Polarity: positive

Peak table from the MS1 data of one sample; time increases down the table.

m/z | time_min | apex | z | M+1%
353.069 | 2.85 | 1.9e2 | 1 | 22
191.019 | 2.85 | 1.2e2 | - | -
135.100 | 2.85 | 1.0e2 | - | -
346.062 | 2.85 | 4.8e1 | - | -
350.058 | 2.86 | 1.0e2 | - | -
314.173 | 2.86 | 7.3e1 | - | -
437.016 | 2.91 | 1.4e2 | - | -
157.973 | 2.91 | 1.1e2 | - | -
285.982 | 2.91 | 1.1e2 | - | -
248.967 | 2.91 | 9.7e1 | - | -
130.065 | 2.91 | 8.9e1 | - | -
439.010 | 2.91 | 8.0e1 | - | -
289.990 | 2.92 | 1.4e2 | - | -
284.988 | 2.92 | 7.8e1 | - | -
213.033 | 2.92 | 5.5e1 | - | -
130.966 | 2.95 | 5.3e1 | - | -
186.965 | 2.96 | 1.4e2 | - | -
154.965 | 2.96 | 8.6e1 | - | -
125.965 | 2.96 | 6.7e1 | - | -
117.959 | 2.98 | 1.5e2 | - | -
142.989 | 2.99 | 5.2e1 | - | -
486.120 | 3.00 | 7.2e1 | - | -
487.113 | 3.00 | 6.6e1 | - | -
577.058 | 3.04 | 1.0e2 | - | -
316.940 | 3.04 | 7.5e1 | - | -
623.860 | 3.04 | 4.8e1 | - | -
474.968 | 3.04 | 1.2e2 | - | -
516.973 | 3.04 | 9.4e1 | 1 | 26
769.963 | 3.04 | 9.4e1 | - | -
901.019 | 3.04 | 9.1e1 | - | -
392.140 | 3.04 | 9.1e1 | - | -
114.036 | 3.04 | 8.4e1 | - | -
509.944 | 3.04 | 8.2e1 | - | -
899.017 | 3.04 | 8.0e1 | - | -
763.151 | 3.04 | 7.8e1 | - | -
792.889 | 3.04 | 7.8e1 | - | -
1378.000 | 3.04 | 7.5e1 | - | -
916.055 | 3.04 | 7.3e1 | 1 | 40
714.930 | 3.04 | 7.3e1 | - | -
470.968 | 3.04 | 6.7e1 | - | -
196.044 | 3.04 | 6.2e1 | - | -
451.969 | 3.04 | 6.1e1 | - | -
712.941 | 3.04 | 6.1e1 | - | -
692.006 | 3.04 | 4.8e1 | - | -
398.017 | 3.05 | 1.6e2 | 1 | 24
577.064 | 3.05 | 1.0e2 | - | -
182.045 | 3.05 | 7.6e1 | - | -
690.008 | 3.05 | 6.8e1 | - | -
449.974 | 3.05 | 6.4e1 | - | -
771.963 | 3.05 | 5.4e1 | - | -
1379.972 | 3.05 | 4.9e1 | - | -
330.209 | 3.06 | 1.3e2 | - | -
806.111 | 3.07 | 9.3e1 | - | -
145.047 | 3.07 | 5.6e1 | - | -
347.122 | 3.08 | 6.9e1 | - | -
381.061 | 3.09 | 1.3e2 | - | -
493.969 | 3.10 | 7.1e1 | - | -
425.040 | 3.13 | 9.2e1 | - | -
139.986 | 3.13 | 8.0e1 | - | -
384.017 | 3.13 | 7.0e1 | - | -
154.025 | 3.13 | 5.6e1 | - | -
339.980 | 3.14 | 6.7e1 | 1 | 26
485.146 | 3.15 | 4.9e1 | - | -
191.030 | 3.15 | 7.0e1 | - | -
307.163 | 3.17 | 6.9e1 | - | -
422.132 | 3.18 | 6.7e1 | - | -
101.506 | 3.19 | 5.8e1 | - | -
333.139 | 3.20 | 8.6e1 | - | -
145.953 | 3.21 | 1.1e2 | - | -
114.959 | 3.21 | 6.2e1 | - | -
101.965 | 3.22 | 7.8e1 | - | -
182.961 | 3.23 | 5.9e1 | - | -
140.950 | 3.24 | 7.3e1 | - | -
137.963 | 3.24 | 6.9e1 | - | -
147.932 | 3.26 | 7.2e1 | - | -
384.836 | 3.26 | 5.0e1 | - | -
186.967 | 3.26 | 1.3e2 | - | -
140.992 | 3.26 | 1.2e2 | - | -
125.965 | 3.26 | 5.7e1 | - | -
427.000 | 3.29 | 6.2e1 | - | -
142.988 | 3.29 | 4.8e1 | - | -
114.088 | 3.30 | 5.8e1 | - | -
963.186 | 3.31 | 1.3e2 | - | -
751.148 | 3.31 | 9.8e1 | 1 | 25
236.094 | 3.31 | 6.0e1 | - | -
472.071 | 3.32 | 1.3e2 | 1 | 29
798.120 | 3.32 | 1.3e2 | 1 | 52
379.982 | 3.32 | 1.2e2 | - | -
218.117 | 3.32 | 1.1e2 | - | -
185.121 | 3.32 | 9.9e1 | - | -
252.965 | 3.32 | 9.0e1 | - | -
376.984 | 3.32 | 8.2e1 | - | -
1042.131 | 3.32 | 6.6e1 | - | -
714.072 | 3.32 | 6.6e1 | - | -
452.103 | 3.32 | 6.1e1 | - | -
387.974 | 3.32 | 5.6e1 | - | -
803.118 | 3.32 | 5.4e1 | - | -
378.984 | 3.32 | 5.1e1 | - | -
463.074 | 3.32 | 5.0e1 | - | -
998.089 | 3.32 | 1.7e2 | 1 | 51
204.119 | 3.32 | 1.4e2 | - | -
377.979 | 3.32 | 8.7e1 | - | -
712.080 | 3.32 | 8.6e1 | - | -
436.135 | 3.32 | 8.0e1 | - | -
863.214 | 3.32 | 7.6e1 | - | -
138.125 | 3.32 | 7.3e1 | - | -
373.983 | 3.32 | 7.1e1 | - | -
623.163 | 3.32 | 5.4e1 | - | -
516.077 | 3.32 | 5.3e1 | - | -
375.977 | 3.32 | 5.3e1 | - | -
235.536 | 3.33 | 5.4e1 | - | -
401.094 | 3.34 | 5.5e1 | - | -
502.980 | 3.35 | 9.9e1 | - | -
508.975 | 3.35 | 9.8e1 | 1 | 26
422.018 | 3.35 | 7.4e1 | - | -
351.091 | 3.35 | 4.9e1 | - | -
186.966 | 3.43 | 1.4e2 | - | -
140.950 | 3.44 | 8.2e1 | - | -
141.957 | 3.45 | 1.3e2 | - | -
147.934 | 3.45 | 6.7e1 | - | -
182.960 | 3.46 | 6.3e1 | - | -
114.959 | 3.46 | 6.3e1 | - | -
125.964 | 3.47 | 6.6e1 | - | -
130.966 | 3.47 | 5.2e1 | - | -
457.108 | 3.48 | 5.5e1 | - | -
145.953 | 3.48 | 1.1e2 | - | -
133.974 | 3.48 | 4.8e1 | - | -
757.212 | 3.49 | 4.8e1 | - | -
140.993 | 3.51 | 1.1e2 | - | -
139.986 | 3.52 | 7.0e1 | - | -
138.978 | 3.53 | 9.9e1 | - | -
128.951 | 3.54 | 6.7e1 | - | -
130.158 | 3.55 | 7.3e1 | - | -
186.966 | 3.59 | 1.3e2 | - | -
149.931 | 3.59 | 5.6e1 | - | -
184.983 | 3.62 | 1.6e2 | - | -
142.990 | 3.62 | 6.5e1 | - | -
229.152 | 3.64 | 6.7e1 | - | -
114.961 | 3.65 | 5.8e1 | - | -
422.131 | 3.67 | 1.0e2 | - | -
651.077 | 3.68 | 2.0e2 | 1 | 33
440.141 | 3.68 | 1.8e2 | 1 | 24
530.052 | 3.68 | 1.6e2 | - | -
769.167 | 3.68 | 1.4e2 | - | -
770.164 | 3.68 | 1.1e2 | 1 | 40
843.139 | 3.68 | 9.7e1 | - | -
794.126 | 3.68 | 8.4e1 | - | -
287.050 | 3.68 | 5.8e1 | - | -
845.130 | 3.68 | 5.5e1 | - | -
198.109 | 3.69 | 9.1e1 | - | -
532.052 | 3.69 | 8.6e1 | - | -
193.047 | 3.71 | 4.9e1 | - | -
493.985 | 3.73 | 9.8e1 | - | -
479.984 | 3.74 | 1.2e2 | - | -
507.984 | 3.74 | 7.2e1 | - | -
481.986 | 3.74 | 5.9e1 | - | -
178.990 | 3.75 | 5.1e1 | - | -
177.052 | 3.75 | 5.0e1 | - | -
157.006 | 3.76 | 2.0e2 | - | -
186.967 | 3.76 | 1.1e2 | - | -
207.060 | 3.76 | 1.1e2 | - | -
186.979 | 3.77 | 6.4e1 | - | -
137.965 | 3.79 | 5.4e1 | - | -
456.143 | 3.81 | 1.7e2 | - | -
469.151 | 3.81 | 1.6e2 | - | -
263.537 | 3.81 | 8.8e1 | - | -
487.183 | 3.81 | 5.3e1 | - | -
484.140 | 3.81 | 4.8e1 | - | -
182.961 | 3.81 | 6.0e1 | - | -
233.078 | 3.82 | 1.1e2 | - | -
328.023 | 3.83 | 1.3e2 | - | -
341.032 | 3.83 | 4.9e1 | - | -
532.994 | 3.86 | 1.5e2 | - | -
334.012 | 3.87 | 1.4e2 | - | -
538.985 | 3.87 | 1.3e2 | 1 | 22
177.075 | 3.87 | 1.0e2 | - | -
415.110 | 3.87 | 7.8e1 | - | -
336.006 | 3.87 | 7.2e1 | - | -
381.103 | 3.87 | 7.4e1 | - | -
431.109 | 3.87 | 6.9e1 | - | -
269.056 | 3.87 | 6.3e1 | - | -
398.108 | 3.87 | 5.0e1 | - | -
322.018 | 3.90 | 5.5e1 | - | -
741.212 | 3.92 | 5.8e1 | - | -
530.208 | 3.92 | 5.0e1 | - | -
291.167 | 3.92 | 1.6e2 | - | -
611.155 | 3.92 | 6.1e1 | 1 | 33
176.964 | 3.94 | 7.6e1 | - | -
189.125 | 3.94 | 5.5e1 | - | -
491.114 | 3.94 | 5.1e1 | - | -
409.175 | 3.95 | 1.3e2 | - | -
440.104 | 3.95 | 1.1e2 | 1 | 44
425.149 | 3.95 | 6.8e1 | - | -
236.985 | 3.96 | 5.1e1 | - | -
117.959 | 4.05 | 1.5e2 | - | -
186.967 | 4.05 | 1.2e2 | - | -
757.209 | 4.05 | 7.1e1 | - | -
137.963 | 4.05 | 6.7e1 | - | -
114.959 | 4.05 | 5.4e1 | - | -
154.965 | 4.08 | 7.5e1 | - | -
